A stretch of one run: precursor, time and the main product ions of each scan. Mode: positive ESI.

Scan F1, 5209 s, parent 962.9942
major (above 30% of base peak): 905.020, 944.728, 945.810
moderate (10-30%): 311.218, 662.553, 679.423, 756.631, 758.937, 769.028, 775.781, 846.035, 878.484, 880.881, 888.745, 889.703, 902.734, 903.800, 926.873

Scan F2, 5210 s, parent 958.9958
major (above 30% of base peak): 899.001, 901.039, 940.989
moderate (10-30%): 729.910, 754.670, 769.169, 813.682, 884.742, 898.180, 905.451, 917.105, 923.161, 924.006, 942.077
minor (below 10%): 756.475, 765.311, 786.716, 796.688

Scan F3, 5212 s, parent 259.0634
major (above 30% of base peak): 156.975, 217.032, 241.160, 242.172
moderate (10-30%): 187.165, 199.074, 201.108
minor (below 10%): 169.190, 173.159, 175.124, 185.226, 211.217, 213.101, 215.249, 223.963, 227.231, 231.167, 240.192

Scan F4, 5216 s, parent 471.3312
major (above 30% of base peak): 453.312
moderate (10-30%): 237.111, 265.186, 267.236, 281.223, 283.232, 330.227, 331.191, 339.223, 341.186, 383.255, 397.253, 411.221, 413.248, 426.303, 454.302
minor (below 10%): 369.175, 462.675

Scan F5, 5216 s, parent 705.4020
major (above 30% of base peak): 184.072, 259.064
moderate (10-30%): 123.041, 181.082, 185.076, 239.126, 327.076, 453.214, 469.329
minor (below 10%): 137.056, 197.076, 253.141, 255.118, 255.156, 382.707, 512.227, 512.896, 557.394

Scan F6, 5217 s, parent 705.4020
major (above 30% of base peak): 259.008, 469.352
moderate (10-30%): 645.567, 687.626
minor (below 10%): 184.036, 579.357, 617.627, 631.496, 647.544

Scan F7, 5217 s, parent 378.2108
major (above 30% of base peak): 109.101, 115.076, 121.101, 122.028, 123.080, 164.105, 179.107, 235.083, 238.786, 294.947, 360.214, 360.287
moderate (10-30%): 145.107, 156.856, 180.841

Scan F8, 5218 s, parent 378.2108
major (above 30% of base peak): 360.304, 361.298
moderate (10-30%): 97.112, 100.123, 123.144, 248.178, 318.249, 319.150, 320.099, 321.200, 343.236
minor (below 10%): 99.097, 111.081, 113.038, 289.274, 293.249, 342.326, 369.427

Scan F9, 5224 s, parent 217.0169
major (above 30% of base peak): 155.079, 157.093, 173.039, 175.953, 199.077
moderate (10-30%): 158.048, 175.098, 185.132, 199.921
minor (below 10%): 111.134, 115.058, 129.042, 135.124, 159.117, 161.058, 189.134

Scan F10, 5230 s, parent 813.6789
major (above 30% of base peak): 184.012, 628.665, 795.808
moderate (10-30%): 753.614
minor (below 10%): 725.923, 754.678, 755.718, 796.792

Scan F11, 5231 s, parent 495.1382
major (above 30% of base peak): 259.064
moderate (10-30%): 383.139, 439.201

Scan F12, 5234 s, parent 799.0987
major (above 30% of base peak): 739.655, 740.664, 755.694, 780.832, 781.776
moderate (10-30%): 184.100, 657.685, 711.796, 738.726, 741.632, 756.544
minor (below 10%): 429.162, 547.538, 593.532, 611.260, 637.399, 725.696, 782.688

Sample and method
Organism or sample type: Mus musculus
MS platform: LTQ Orbitrap Velos Pro
Time: 7 days
Method: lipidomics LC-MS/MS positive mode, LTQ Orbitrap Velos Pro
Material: lung
Dataset: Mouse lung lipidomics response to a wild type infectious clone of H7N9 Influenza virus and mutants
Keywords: omics, lipidomics, H7N9
